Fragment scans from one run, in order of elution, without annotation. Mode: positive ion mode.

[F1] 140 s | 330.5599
	m/z 162.0543; intensity 100
	m/z 163.0577; intensity 10
	m/z 174.0211; intensity 5
	m/z 202.0169; intensity 17
	m/z 208.0599; intensity 6
	m/z 220.0271; intensity 9
	m/z 238.0391; intensity 6
	m/z 246.0066; intensity 22
	m/z 264.0169; intensity 23
	m/z 282.0276; intensity 19

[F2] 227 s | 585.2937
	m/z 120.0805; intensity 8
	m/z 122.0589; intensity 8
	m/z 138.0546; intensity 13
	m/z 166.0493; intensity 100
	m/z 167.0521; intensity 10
	m/z 181.0972; intensity 4
	m/z 251.1382; intensity 5
	m/z 295.1648; intensity 23
	m/z 541.2647; intensity 8
	m/z 585.2915; intensity 35

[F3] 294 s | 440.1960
	m/z 117.0333; intensity 11
	m/z 145.0288; intensity 59
	m/z 149.0600; intensity 7
	m/z 177.0544; intensity 100
	m/z 178.0564; intensity 10
	m/z 293.0785; intensity 8
	m/z 307.0973; intensity 13
	m/z 325.1076; intensity 30
	m/z 337.2330; intensity 11
	m/z 351.0885; intensity 9

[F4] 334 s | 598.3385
	m/z 146.0594; intensity 7
	m/z 162.0550; intensity 100
	m/z 163.0581; intensity 10
	m/z 190.0498; intensity 39
	m/z 191.0534; intensity 5
	m/z 208.0604; intensity 56
	m/z 209.0641; intensity 8
	m/z 355.2650; intensity 4

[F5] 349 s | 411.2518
	m/z 121.1013; intensity 1
	m/z 149.1295; intensity 2
	m/z 161.1361; intensity 2
	m/z 173.1327; intensity 2
	m/z 193.0857; intensity 2
	m/z 223.0925; intensity 2
	m/z 227.1777; intensity 1
	m/z 397.3111; intensity 2
	m/z 409.2524; intensity 3
	m/z 411.2506; intensity 100

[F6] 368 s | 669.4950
	m/z 123.0412; intensity 1
	m/z 195.1004; intensity 1
	m/z 209.0782; intensity 1
	m/z 237.1106; intensity 1
	m/z 337.2445; intensity 1
	m/z 666.3588; intensity 1
	m/z 666.4608; intensity 1
	m/z 667.3424; intensity 1
	m/z 667.4821; intensity 2
	m/z 669.4946; intensity 100

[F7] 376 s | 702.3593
	m/z 123.0417; intensity 5
	m/z 137.0558; intensity 5
	m/z 281.0985; intensity 4
	m/z 335.1364; intensity 4
	m/z 391.2466; intensity 5
	m/z 393.2568; intensity 4
	m/z 498.1678; intensity 5
	m/z 539.3219; intensity 12
	m/z 540.3273; intensity 6
	m/z 702.3649; intensity 100

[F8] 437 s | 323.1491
	m/z 95.0874; intensity 7
	m/z 105.0726; intensity 5
	m/z 109.1025; intensity 7
	m/z 123.0807; intensity 7
	m/z 163.1109; intensity 5
	m/z 186.2219; intensity 100
	m/z 187.2277; intensity 9
	m/z 263.1585; intensity 5
	m/z 321.1659; intensity 6

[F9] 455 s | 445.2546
	m/z 90.9777; intensity 11
	m/z 123.0425; intensity 25
	m/z 181.0839; intensity 12
	m/z 197.0781; intensity 14
	m/z 209.0789; intensity 12
	m/z 255.1206; intensity 9
	m/z 283.1137; intensity 8
	m/z 377.2682; intensity 100
	m/z 378.2702; intensity 23
	m/z 443.3347; intensity 15

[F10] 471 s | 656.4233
	m/z 123.0414; intensity 5
	m/z 137.0572; intensity 2
	m/z 181.0819; intensity 3
	m/z 311.1434; intensity 2
	m/z 385.1862; intensity 2
	m/z 419.2257; intensity 2
	m/z 627.4205; intensity 3
	m/z 653.3983; intensity 2
	m/z 654.4005; intensity 2
	m/z 656.4214; intensity 100

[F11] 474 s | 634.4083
	m/z 123.0405; intensity 5
	m/z 317.2084; intensity 3
	m/z 335.2271; intensity 3
	m/z 337.2389; intensity 3
	m/z 353.2318; intensity 4
	m/z 605.4047; intensity 4
	m/z 605.9035; intensity 3
	m/z 631.4589; intensity 8
	m/z 632.4511; intensity 5
	m/z 634.4094; intensity 100

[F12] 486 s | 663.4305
	m/z 123.0407; intensity 4
	m/z 195.0978; intensity 2
	m/z 197.0763; intensity 2
	m/z 255.1173; intensity 2
	m/z 325.2116; intensity 2
	m/z 634.4338; intensity 2
	m/z 634.9326; intensity 2
	m/z 635.4363; intensity 2
	m/z 661.4528; intensity 4
	m/z 663.4298; intensity 100

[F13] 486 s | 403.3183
	m/z 121.0662; intensity 4
	m/z 123.0397; intensity 16
	m/z 133.1015; intensity 5
	m/z 183.0623; intensity 5
	m/z 197.0768; intensity 11
	m/z 255.1202; intensity 5
	m/z 283.2607; intensity 4
	m/z 293.1225; intensity 4
	m/z 401.1873; intensity 4
	m/z 403.3184; intensity 100

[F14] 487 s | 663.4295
	m/z 123.0409; intensity 9
	m/z 137.0565; intensity 6
	m/z 179.0686; intensity 5
	m/z 181.0813; intensity 4
	m/z 193.0844; intensity 5
	m/z 209.0759; intensity 5
	m/z 325.2216; intensity 5
	m/z 661.3653; intensity 5
	m/z 661.4609; intensity 5
	m/z 663.4280; intensity 100

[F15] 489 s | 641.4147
	m/z 123.0414; intensity 4
	m/z 137.0560; intensity 3
	m/z 195.1012; intensity 2
	m/z 197.0771; intensity 2
	m/z 209.0794; intensity 2
	m/z 251.1269; intensity 2
	m/z 255.1202; intensity 2
	m/z 612.4120; intensity 7
	m/z 612.9131; intensity 4
	m/z 641.4164; intensity 100

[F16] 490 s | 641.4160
	m/z 123.0411; intensity 5
	m/z 181.0836; intensity 2
	m/z 193.0834; intensity 1
	m/z 237.1115; intensity 2
	m/z 267.1201; intensity 2
	m/z 389.2135; intensity 2
	m/z 612.4130; intensity 5
	m/z 612.9138; intensity 5
	m/z 639.4095; intensity 2
	m/z 641.4155; intensity 100

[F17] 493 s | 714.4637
	m/z 123.0415; intensity 5
	m/z 175.1323; intensity 2
	m/z 209.0787; intensity 2
	m/z 211.0943; intensity 2
	m/z 237.1069; intensity 2
	m/z 255.1163; intensity 1
	m/z 267.1195; intensity 1
	m/z 367.1662; intensity 1
	m/z 711.5163; intensity 2
	m/z 714.4632; intensity 100

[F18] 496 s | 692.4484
	m/z 123.0412; intensity 2
	m/z 137.0576; intensity 1
	m/z 181.0819; intensity 1
	m/z 195.0961; intensity 1
	m/z 221.1135; intensity 1
	m/z 329.1597; intensity 1
	m/z 663.4564; intensity 2
	m/z 663.9459; intensity 1
	m/z 689.5103; intensity 1
	m/z 692.4502; intensity 100

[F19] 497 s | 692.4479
	m/z 123.0423; intensity 2
	m/z 137.0576; intensity 3
	m/z 181.0818; intensity 3
	m/z 221.1195; intensity 2
	m/z 329.1514; intensity 3
	m/z 663.4485; intensity 3
	m/z 663.9512; intensity 4
	m/z 689.4645; intensity 2
	m/z 689.5101; intensity 2
	m/z 692.4505; intensity 100

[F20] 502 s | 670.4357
	m/z 123.0391; intensity 7
	m/z 137.0553; intensity 6
	m/z 179.0672; intensity 4
	m/z 181.0831; intensity 4
	m/z 195.0970; intensity 5
	m/z 197.0778; intensity 4
	m/z 237.1072; intensity 5
	m/z 641.4318; intensity 6
	m/z 641.9442; intensity 5
	m/z 670.4351; intensity 100

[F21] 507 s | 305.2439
	m/z 303.1298; intensity 100

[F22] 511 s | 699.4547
	m/z 123.0412; intensity 3
	m/z 137.0564; intensity 1
	m/z 197.0779; intensity 1
	m/z 211.0935; intensity 2
	m/z 226.9517; intensity 1
	m/z 447.2556; intensity 2
	m/z 670.4531; intensity 5
	m/z 670.9587; intensity 2
	m/z 671.4594; intensity 2
	m/z 699.4552; intensity 100

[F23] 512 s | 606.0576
	m/z 123.0410; intensity 10
	m/z 137.0590; intensity 5
	m/z 181.0831; intensity 6
	m/z 197.0790; intensity 7
	m/z 200.9499; intensity 13
	m/z 209.0754; intensity 4
	m/z 251.1257; intensity 4
	m/z 603.4389; intensity 8
	m/z 603.6996; intensity 4
	m/z 606.0566; intensity 100

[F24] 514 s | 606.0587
	m/z 123.0406; intensity 12
	m/z 179.0672; intensity 8
	m/z 181.0829; intensity 8
	m/z 195.0949; intensity 8
	m/z 197.0763; intensity 11
	m/z 200.9518; intensity 32
	m/z 209.0753; intensity 10
	m/z 603.4062; intensity 13
	m/z 603.4645; intensity 13
	m/z 606.0574; intensity 100

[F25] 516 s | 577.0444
	m/z 123.0419; intensity 14
	m/z 183.0635; intensity 9
	m/z 193.0824; intensity 11
	m/z 197.0772; intensity 9
	m/z 237.1101; intensity 10
	m/z 255.1193; intensity 12
	m/z 295.1530; intensity 11
	m/z 575.3087; intensity 9
	m/z 575.4191; intensity 18
	m/z 577.0427; intensity 100

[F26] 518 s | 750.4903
	m/z 117.0898; intensity 3
	m/z 123.0417; intensity 3
	m/z 133.0848; intensity 3
	m/z 329.1565; intensity 3
	m/z 747.4855; intensity 14
	m/z 747.8154; intensity 15
	m/z 748.1502; intensity 6
	m/z 748.4951; intensity 3
	m/z 748.8149; intensity 3
	m/z 750.4924; intensity 100

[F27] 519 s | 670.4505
	m/z 123.0420; intensity 8
	m/z 137.0566; intensity 4
	m/z 179.0649; intensity 6
	m/z 181.0844; intensity 5
	m/z 193.0858; intensity 4
	m/z 197.0818; intensity 3
	m/z 237.1105; intensity 4
	m/z 267.1170; intensity 4
	m/z 313.1615; intensity 4
	m/z 670.4536; intensity 100

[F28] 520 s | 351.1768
	m/z 121.0619; intensity 7
	m/z 123.0807; intensity 9
	m/z 163.0754; intensity 9
	m/z 179.1027; intensity 8
	m/z 221.1096; intensity 10
	m/z 235.1308; intensity 8
	m/z 293.1341; intensity 20
	m/z 295.1483; intensity 8
	m/z 349.1813; intensity 100
	m/z 351.1758; intensity 17

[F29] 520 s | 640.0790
	m/z 123.0401; intensity 15
	m/z 137.0571; intensity 8
	m/z 181.0847; intensity 6
	m/z 197.0776; intensity 7
	m/z 223.0931; intensity 6
	m/z 237.1105; intensity 6
	m/z 251.1234; intensity 6
	m/z 637.4506; intensity 5
	m/z 638.3862; intensity 5
	m/z 640.0789; intensity 100

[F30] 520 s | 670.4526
	m/z 123.0390; intensity 8
	m/z 137.0571; intensity 8
	m/z 181.0820; intensity 8
	m/z 195.0964; intensity 8
	m/z 197.0751; intensity 6
	m/z 223.0949; intensity 7
	m/z 237.1083; intensity 5
	m/z 307.1530; intensity 5
	m/z 311.1461; intensity 6
	m/z 670.4507; intensity 100

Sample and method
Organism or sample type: Mus musculus
Acquired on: maXis
Preparation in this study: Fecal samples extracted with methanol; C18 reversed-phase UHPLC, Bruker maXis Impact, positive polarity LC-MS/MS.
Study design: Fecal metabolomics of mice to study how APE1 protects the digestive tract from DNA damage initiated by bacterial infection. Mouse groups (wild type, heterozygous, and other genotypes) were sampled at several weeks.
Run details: method: C18 RP-UHPLC, positive mode, maXis Impact; extract: methanol; material: feces
Data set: SEED Mouse Fecal
